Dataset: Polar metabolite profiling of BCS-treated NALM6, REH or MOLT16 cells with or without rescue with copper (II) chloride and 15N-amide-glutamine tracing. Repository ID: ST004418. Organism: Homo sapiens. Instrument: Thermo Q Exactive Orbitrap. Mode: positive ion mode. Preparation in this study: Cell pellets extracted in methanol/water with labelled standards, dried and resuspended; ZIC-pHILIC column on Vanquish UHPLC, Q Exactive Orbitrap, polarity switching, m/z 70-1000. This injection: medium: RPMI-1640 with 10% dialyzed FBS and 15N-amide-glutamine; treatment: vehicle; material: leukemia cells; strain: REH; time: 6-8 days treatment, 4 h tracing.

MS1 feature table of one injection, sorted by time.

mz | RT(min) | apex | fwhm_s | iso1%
145.050 | 9.65 | 3.3e5 | 25 | -
238.045 | 9.65 | 3.2e5 | 15 | -
80.973 | 9.65 | 2.8e5 | 12 | -
71.073 | 9.65 | 2.3e5 | 9 | -
148.045 | 9.65 | 2.1e5 | 10 | -
163.133 | 9.65 | 2.0e5 | 28 | -
194.085 | 9.65 | 1.6e5 | 44 | -
148.107 | 9.67 | 7.8e5 | 7 | -
149.066 | 9.67 | 6.7e5 | 12 | -
222.029 | 9.67 | 6.5e5 | 15 | -
148.069 | 9.67 | 6.2e5 | 12 | -
126.055 | 9.67 | 5.8e5 | 25 | -
339.106 | 9.67 | 5.2e5 | 10 | -
446.067 | 9.67 | 4.9e5 | 16 | -
156.042 | 9.67 | 4.1e5 | 13 | -
604.061 | 9.67 | 3.8e5 | 10 | -
237.108 | 9.67 | 3.6e5 | 13 | -
353.107 | 9.67 | 3.3e5 | 9 | -
240.107 | 9.67 | 2.5e5 | 22 | -
86.096 | 9.69 | 6.4e5 | 13 | -
427.104 | 9.69 | 5.6e5 | 10 | -
242.126 | 9.69 | 4.4e5 | 15 | -
421.109 | 9.69 | 2.4e5 | 12 | -
403.132 | 9.69 | 2.3e5 | 13 | -
284.031 | 9.69 | 2.1e5 | 10 | -
263.049 | 9.72 | 3.3e5 | 16 | -
166.026 | 9.72 | 3.2e5 | 13 | -
75.031 | 9.72 | 1.7e5 | 20 | -
104.107 | 9.74 | 5.1e5 | 13 | -
146.165 | 9.74 | 4.5e5 | 29 | -
184.092 | 9.74 | 2.3e5 | 9 | -
420.331 | 9.77 | 7.1e5 | 237 | 25
184.005 | 9.77 | 6.7e5 | 9 | -
252.087 | 9.77 | 3.4e5 | 9 | -
298.096 | 9.77 | 3.3e5 | 16 | -
162.069 | 9.77 | 3.1e5 | 10 | -
158.165 | 9.77 | 3.0e5 | 35 | -
340.026 | 9.77 | 3.0e5 | 17 | -
300.090 | 9.77 | 2.4e5 | 17 | -
363.186 | 9.77 | 1.9e5 | 7 | -
380.166 | 9.77 | 1.7e5 | 19 | -
163.073 | 9.77 | 1.7e5 | 12 | -
345.104 | 9.79 | 5.0e5 | 15 | -
837.141 | 9.79 | 3.5e5 | 15 | -
164.080 | 9.79 | 3.2e5 | 16 | -
125.071 | 9.79 | 1.8e5 | 10 | -
420.318 | 9.79 | 1.6e5 | 45 | -
377.165 | 9.79 | 1.5e5 | 12 | -
407.080 | 9.79 | 1.1e5 | 7 | -
176.056 | 9.82 | 3.9e5 | 35 | -
195.123 | 9.82 | 2.7e5 | 544 | -
92.046 | 9.82 | 2.0e5 | 16 | -
309.226 | 9.82 | 2.0e5 | 20 | -
88.022 | 9.82 | 1.0e5 | 23 | -
88.039 | 9.84 | 7.6e5 | 13 | -
159.077 | 9.84 | 4.9e5 | 15 | -
176.103 | 9.84 | 4.6e5 | 15 | -
116.034 | 9.84 | 4.5e5 | 12 | -
115.039 | 9.84 | 2.4e5 | 25 | -
460.203 | 9.84 | 1.8e5 | 107 | -
146.981 | 9.84 | 1.8e5 | 9 | -
505.101 | 9.86 | 6.7e5 | 15 | -
691.133 | 9.86 | 3.5e5 | 15 | -
506.111 | 9.86 | 2.1e5 | 12 | -
164.085 | 9.86 | 1.9e5 | 25 | -
298.038 | 9.86 | 1.8e5 | 10 | -
157.061 | 9.86 | 1.6e5 | 19 | -
378.068 | 9.86 | 1.6e5 | 19 | -
128.107 | 9.86 | 1.5e5 | 23 | -
219.098 | 9.86 | 1.4e5 | 10 | -
461.358 | 9.86 | 1.4e5 | 26 | -
563.120 | 9.86 | 1.4e5 | 6 | -
182.091 | 9.86 | 1.0e5 | 12 | -
112.124 | 9.86 | 9.9e4 | 9 | -
376.025 | 9.89 | 4.7e5 | 15 | -
272.999 | 9.89 | 3.0e5 | 13 | -
126.266 | 9.89 | 2.5e5 | 15 | -
430.035 | 9.89 | 2.4e5 | 7 | -
90.091 | 9.89 | 2.1e5 | 41 | -
560.077 | 9.89 | 2.0e5 | 16 | -
309.078 | 9.89 | 1.8e5 | 10 | -
274.103 | 9.89 | 9.5e4 | 10 | -
437.091 | 9.91 | 5.7e5 | 20 | -
543.027 | 9.91 | 4.5e5 | 17 | -
336.139 | 9.91 | 3.5e5 | 15 | -
177.033 | 9.91 | 2.7e5 | 13 | -
505.365 | 9.91 | 1.9e5 | 9 | -
838.143 | 9.91 | 1.8e5 | 9 | -
394.077 | 9.91 | 1.3e5 | 13 | -
214.048 | 9.91 | 1.1e5 | 6 | -
123.081 | 9.91 | 8.7e4 | 10 | -
140.011 | 9.94 | 8.2e5 | 15 | -
190.048 | 9.94 | 3.3e5 | 12 | -
340.987 | 9.94 | 2.9e5 | 13 | -
504.767 | 9.94 | 2.3e5 | 9 | -
444.379 | 9.94 | 1.9e5 | 216 | -
198.149 | 9.94 | 1.8e5 | 17 | -
155.011 | 9.94 | 1.7e5 | 20 | -
941.147 | 9.94 | 1.7e5 | 9 | -
442.037 | 9.94 | 1.5e5 | 6 | -
